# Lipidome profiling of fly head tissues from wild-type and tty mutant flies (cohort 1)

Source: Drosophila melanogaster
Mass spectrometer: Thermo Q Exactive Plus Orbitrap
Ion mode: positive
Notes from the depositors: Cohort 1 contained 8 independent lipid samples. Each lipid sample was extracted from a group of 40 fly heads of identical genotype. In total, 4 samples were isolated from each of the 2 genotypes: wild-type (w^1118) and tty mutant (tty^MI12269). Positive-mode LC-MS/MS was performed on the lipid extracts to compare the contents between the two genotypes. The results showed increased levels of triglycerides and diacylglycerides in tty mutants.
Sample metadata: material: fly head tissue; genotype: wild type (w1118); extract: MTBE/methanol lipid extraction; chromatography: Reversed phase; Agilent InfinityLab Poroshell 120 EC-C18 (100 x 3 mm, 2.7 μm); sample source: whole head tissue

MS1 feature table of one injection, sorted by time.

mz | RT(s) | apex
768.619 | 925 | 2.2e5
839.752 | 925 | 1.6e5
690.563 | 925 | 1.4e5
535.884 | 925 | 1.2e5
496.509 | 925 | 9.6e4
895.815 | 925 | 7.2e4
501.374 | 925 | 6.7e4
742.655 | 925 | 1.3e5
477.503 | 925 | 1.3e5
892.722 | 925 | 1.2e5
800.675 | 926 | 3.3e5
873.773 | 926 | 2.7e5
820.703 | 926 | 1.8e5
755.617 | 926 | 1.5e5
812.676 | 926 | 1.3e5
402.227 | 926 | 1.0e5
712.045 | 926 | 9.4e4
859.757 | 926 | 2.3e5
536.166 | 926 | 8.4e4
450.333 | 927 | 1.3e5
793.630 | 927 | 1.2e5
494.530 | 928 | 2.3e5
495.533 | 928 | 1.4e5
522.525 | 928 | 9.5e4
494.429 | 928 | 6.1e5
838.749 | 928 | 2.4e5
564.988 | 928 | 1.3e5
497.447 | 928 | 1.2e5
808.702 | 929 | 4.4e5
515.424 | 929 | 9.4e4
529.440 | 929 | 7.9e4
858.754 | 929 | 3.7e5
842.709 | 929 | 2.4e5
536.958 | 929 | 7.7e4
864.765 | 930 | 5.2e5
469.416 | 930 | 2.2e5
495.411 | 930 | 1.3e5
521.426 | 930 | 1.2e5
872.770 | 930 | 4.7e5
809.707 | 930 | 3.4e5
800.750 | 930 | 1.6e5
473.439 | 930 | 1.4e5
612.557 | 930 | 1.4e5
520.545 | 930 | 1.2e5
816.698 | 931 | 3.4e5
768.670 | 931 | 1.8e5
813.764 | 931 | 1.5e5
495.432 | 931 | 1.2e5
738.027 | 931 | 1.1e5
431.262 | 931 | 9.2e4
868.722 | 931 | 3.4e5
721.634 | 931 | 2.9e5
862.778 | 931 | 2.7e5
689.559 | 931 | 2.1e5
804.672 | 931 | 1.9e5
739.301 | 931 | 1.6e5
904.797 | 931 | 1.4e5
521.438 | 931 | 1.0e5
793.712 | 932 | 6.0e5
731.616 | 932 | 1.6e5
464.349 | 932 | 1.4e5
732.556 | 932 | 9.9e4
611.185 | 932 | 7.9e4
729.672 | 932 | 5.5e5
481.425 | 932 | 3.8e5
891.784 | 932 | 2.8e5
566.913 | 932 | 1.7e5
548.467 | 932 | 1.5e5
307.248 | 932 | 1.2e5
531.889 | 932 | 1.0e5
869.726 | 933 | 2.4e5
918.811 | 933 | 1.8e5
308.279 | 933 | 1.2e5
890.781 | 934 | 4.8e5
883.737 | 934 | 4.7e5
852.766 | 934 | 4.4e5
804.697 | 934 | 3.7e5
835.721 | 934 | 3.5e5
771.639 | 934 | 2.0e5
898.755 | 934 | 1.6e5
832.700 | 934 | 1.5e5
378.323 | 934 | 1.2e5
370.201 | 934 | 1.0e5
896.749 | 934 | 6.1e5
519.441 | 934 | 5.1e5
840.708 | 934 | 4.4e5
829.653 | 934 | 3.0e5
894.740 | 934 | 3.0e5
818.613 | 934 | 2.5e5
548.540 | 934 | 1.3e5
765.348 | 934 | 1.1e5
508.444 | 934 | 1.1e5
521.419 | 934 | 9.1e4
794.686 | 935 | 1.3e5
459.424 | 935 | 8.2e4
834.719 | 935 | 6.4e5
770.635 | 935 | 5.7e5
756.691 | 935 | 1.2e5
534.452 | 935 | 9.0e4
339.345 | 935 | 8.3e4
897.753 | 936 | 4.0e5
828.649 | 936 | 4.0e5
364.233 | 936 | 2.1e5
853.768 | 936 | 2.1e5
840.687 | 936 | 1.9e5
344.157 | 936 | 8.9e4
453.394 | 936 | 8.6e4
645.488 | 936 | 8.2e4
758.634 | 936 | 1.8e5
795.647 | 937 | 6.5e5
829.710 | 937 | 3.0e5
482.429 | 937 | 1.7e5
460.363 | 937 | 1.4e5
318.191 | 937 | 7.1e4
377.320 | 937 | 2.9e5
507.441 | 937 | 2.9e5
841.711 | 937 | 2.1e5
782.759 | 937 | 2.1e5
822.666 | 937 | 1.9e5
866.780 | 937 | 1.8e5
841.691 | 937 | 1.7e5
758.220 | 937 | 1.3e5
782.571 | 937 | 1.2e5
756.588 | 937 | 9.9e4
757.633 | 938 | 2.6e5
878.780 | 938 | 2.3e5
464.293 | 938 | 1.5e5
759.220 | 938 | 1.1e5
313.273 | 938 | 1.0e5
773.662 | 938 | 8.8e4
828.707 | 938 | 6.5e5
784.651 | 938 | 2.1e5
491.409 | 938 | 1.4e5
327.008 | 938 | 1.1e5
574.491 | 938 | 9.6e4
368.264 | 938 | 9.2e4
359.315 | 938 | 6.6e4
796.650 | 939 | 4.1e5
783.647 | 939 | 2.1e5
892.739 | 939 | 1.8e5
608.671 | 939 | 1.4e5
529.439 | 939 | 9.0e4
821.663 | 939 | 2.7e5
860.734 | 939 | 2.1e5
535.472 | 939 | 1.4e5
388.342 | 941 | 8.9e4
827.779 | 941 | 4.7e5
563.916 | 941 | 1.8e5
352.305 | 941 | 8.5e4
749.665 | 942 | 3.5e5
912.802 | 942 | 1.8e5
621.974 | 942 | 1.4e5
339.345 | 942 | 9.0e4
495.410 | 943 | 1.4e5
786.602 | 943 | 1.2e5
870.739 | 944 | 2.3e5
767.368 | 944 | 1.5e5
766.026 | 944 | 1.0e5
821.743 | 944 | 7.1e5
807.717 | 944 | 4.2e5
892.797 | 944 | 3.7e5
597.937 | 944 | 3.5e5
926.816 | 944 | 2.0e5
732.553 | 944 | 1.6e5
913.805 | 944 | 1.3e5
714.508 | 945 | 1.6e5
523.463 | 945 | 1.3e5
787.621 | 945 | 1.1e5
854.799 | 945 | 2.0e5
699.634 | 945 | 1.2e5
589.948 | 945 | 1.2e5
775.681 | 946 | 2.1e5
547.439 | 946 | 1.1e5
524.476 | 946 | 1.7e5
464.349 | 946 | 1.7e5
822.717 | 946 | 1.6e5
797.725 | 946 | 1.3e5
363.228 | 946 | 1.1e5
793.417 | 947 | 1.5e5
757.702 | 948 | 3.9e5
515.424 | 948 | 1.5e5
880.795 | 948 | 2.9e5
722.629 | 948 | 1.8e5
798.744 | 948 | 1.3e5
893.800 | 949 | 2.2e5
577.519 | 949 | 1.8e5
912.802 | 949 | 1.6e5
791.990 | 949 | 1.3e5
819.468 | 949 | 1.2e5
786.667 | 949 | 1.9e5
895.757 | 949 | 1.9e5
529.440 | 949 | 1.5e5
372.319 | 949 | 1.2e5
509.456 | 950 | 2.9e5
610.184 | 950 | 2.2e5
813.637 | 950 | 1.4e5
307.248 | 950 | 1.4e5
549.459 | 950 | 1.4e5
822.735 | 951 | 6.3e5
916.826 | 951 | 2.0e5
486.355 | 951 | 1.3e5
729.562 | 951 | 1.2e5
922.771 | 952 | 2.0e5
450.333 | 952 | 8.9e4
881.798 | 952 | 2.5e5
650.717 | 952 | 1.1e5
894.754 | 953 | 3.5e5
535.472 | 953 | 3.5e5
575.503 | 953 | 3.4e5
707.597 | 953 | 1.0e5
823.678 | 953 | 7.2e5
811.679 | 953 | 2.7e5
785.663 | 954 | 2.2e5
931.842 | 954 | 2.0e5
923.773 | 954 | 1.8e5
682.597 | 954 | 1.3e5
693.581 | 954 | 8.4e4
521.440 | 954 | 8.1e4
573.488 | 955 | 4.1e5
849.694 | 955 | 4.0e5
740.523 | 955 | 2.2e5
841.796 | 955 | 2.1e5
690.506 | 955 | 1.6e5
493.408 | 955 | 1.6e5
810.792 | 955 | 1.4e5
327.008 | 955 | 1.3e5
368.264 | 955 | 8.8e4
717.526 | 955 | 1.8e5
381.351 | 955 | 1.4e5
460.363 | 955 | 1.0e5
848.751 | 956 | 3.3e5
812.681 | 956 | 1.9e5
758.222 | 956 | 1.4e5
575.468 | 956 | 9.8e4
746.570 | 956 | 2.0e5
523.472 | 957 | 7.0e5
863.691 | 957 | 2.6e5
950.796 | 957 | 1.7e5
899.775 | 957 | 1.6e5
574.491 | 957 | 1.3e5
714.508 | 957 | 9.7e4
882.725 | 958 | 4.3e5
795.433 | 958 | 1.2e5
894.811 | 958 | 1.1e5
773.663 | 958 | 2.8e5
307.248 | 958 | 1.5e5
954.849 | 959 | 2.8e5
940.833 | 959 | 2.4e5
501.408 | 959 | 1.1e5
835.748 | 959 | 5.8e5
864.694 | 959 | 1.7e5
799.740 | 959 | 1.6e5
535.884 | 959 | 1.4e5
315.122 | 959 | 8.8e4
825.735 | 960 | 1.3e5
383.204 | 960 | 1.6e5
924.785 | 961 | 5.2e5
309.227 | 961 | 3.5e5
551.494 | 961 | 2.2e5
759.574 | 961 | 1.6e5
761.587 | 961 | 8.8e4
800.682 | 961 | 6.4e5
610.184 | 961 | 1.9e5
684.203 | 961 | 1.8e5
368.264 | 961 | 1.4e5
821.480 | 961 | 1.1e5
501.374 | 961 | 1.0e5
777.696 | 962 | 3.3e5
621.974 | 962 | 1.1e5
550.491 | 962 | 7.0e5
803.711 | 962 | 3.1e5
372.319 | 962 | 1.3e5
860.760 | 963 | 5.1e5
850.749 | 963 | 2.3e5
566.912 | 963 | 1.9e5
575.503 | 964 | 6.3e5
472.436 | 964 | 3.8e5
785.735 | 964 | 2.0e5
819.991 | 964 | 2.0e5
550.455 | 964 | 1.4e5
764.574 | 964 | 1.2e5
875.790 | 964 | 5.5e5
589.948 | 964 | 1.2e5
925.788 | 965 | 1.7e5
450.333 | 965 | 1.2e5
826.696 | 966 | 6.8e5
829.728 | 966 | 2.1e5
719.543 | 966 | 1.8e5
689.559 | 966 | 1.7e5
741.527 | 966 | 1.3e5
759.220 | 966 | 1.2e5
867.820 | 966 | 3.9e5
501.408 | 967 | 1.1e5
813.694 | 967 | 2.6e5
825.755 | 967 | 2.1e5
591.947 | 967 | 1.8e5
813.660 | 967 | 1.7e5
743.542 | 967 | 1.4e5
486.355 | 967 | 1.3e5
814.697 | 968 | 2.5e5
372.319 | 968 | 1.3e5
460.363 | 968 | 9.5e4
360.181 | 969 | 1.5e5
529.440 | 969 | 1.4e5
459.424 | 969 | 9.6e4
368.339 | 969 | 3.1e5
717.526 | 969 | 1.4e5
763.663 | 970 | 1.7e5
842.724 | 970 | 1.7e5
724.644 | 970 | 1.4e5
464.293 | 970 | 1.4e5
574.491 | 970 | 1.2e5
509.457 | 970 | 1.2e5
548.467 | 970 | 1.1e5
839.708 | 971 | 3.0e5
563.504 | 971 | 1.7e5
431.262 | 971 | 1.6e5
784.586 | 971 | 1.3e5
959.875 | 971 | 1.3e5
719.691 | 971 | 1.2e5
402.227 | 971 | 1.0e5
884.771 | 972 | 5.8e5
877.725 | 972 | 3.3e5
315.123 | 972 | 1.1e5
388.342 | 972 | 8.2e4
447.347 | 972 | 1.2e5
685.617 | 972 | 1.1e5
432.885 | 972 | 9.8e4
707.597 | 972 | 9.1e4
728.559 | 973 | 3.1e5
740.523 | 973 | 1.9e5
840.712 | 973 | 1.6e5
760.586 | 973 | 1.6e5
801.696 | 973 | 1.5e5
393.315 | 973 | 1.4e5
467.409 | 973 | 1.1e5
868.823 | 973 | 3.8e5
927.805 | 973 | 1.7e5
593.529 | 973 | 1.7e5
968.864 | 973 | 1.6e5
759.573 | 973 | 1.3e5
529.440 | 973 | 1.2e5
473.440 | 973 | 1.1e5
308.279 | 973 | 9.4e4
479.393 | 973 | 8.9e4
420.319 | 974 | 1.0e5
591.947 | 974 | 1.0e5
865.727 | 974 | 9.3e4
377.320 | 974 | 2.3e5
982.880 | 974 | 2.1e5
515.424 | 974 | 1.5e5
523.472 | 975 | 5.3e5
899.876 | 975 | 2.4e5
828.792 | 975 | 2.7e5
822.012 | 975 | 1.1e5
550.491 | 976 | 6.3e5
832.807 | 976 | 1.7e5
926.802 | 976 | 2.8e5
313.274 | 976 | 1.3e5
719.542 | 977 | 1.3e5
821.995 | 977 | 8.4e4
307.248 | 977 | 1.6e5
548.467 | 977 | 1.2e5
552.507 | 977 | 1.0e5
538.881 | 977 | 8.7e4
388.342 | 977 | 7.7e4
913.892 | 978 | 3.4e5
823.506 | 978 | 1.7e5
690.507 | 978 | 9.4e4
579.525 | 978 | 1.3e5
536.957 | 978 | 1.2e5
758.221 | 978 | 1.2e5
534.885 | 978 | 8.2e4
805.729 | 979 | 2.7e5
900.880 | 979 | 1.6e5
610.184 | 979 | 1.6e5
577.490 | 979 | 1.1e5
450.333 | 980 | 1.5e5
577.483 | 980 | 1.4e5
535.884 | 980 | 1.0e5
689.559 | 981 | 9.8e4
731.578 | 982 | 1.5e5
604.538 | 982 | 1.2e5
831.743 | 983 | 2.2e5
849.555 | 983 | 1.7e5
847.977 | 983 | 1.2e5
610.184 | 983 | 1.5e5
464.349 | 983 | 1.5e5
879.783 | 983 | 1.2e5
431.262 | 984 | 8.7e4
857.757 | 984 | 9.0e4
576.507 | 985 | 3.2e5
759.572 | 985 | 1.1e5
831.725 | 985 | 8.0e4
878.799 | 986 | 5.5e5
855.732 | 986 | 2.9e5
368.264 | 987 | 1.2e5
318.191 | 987 | 1.0e5
759.222 | 987 | 6.7e4
563.916 | 987 | 1.8e5
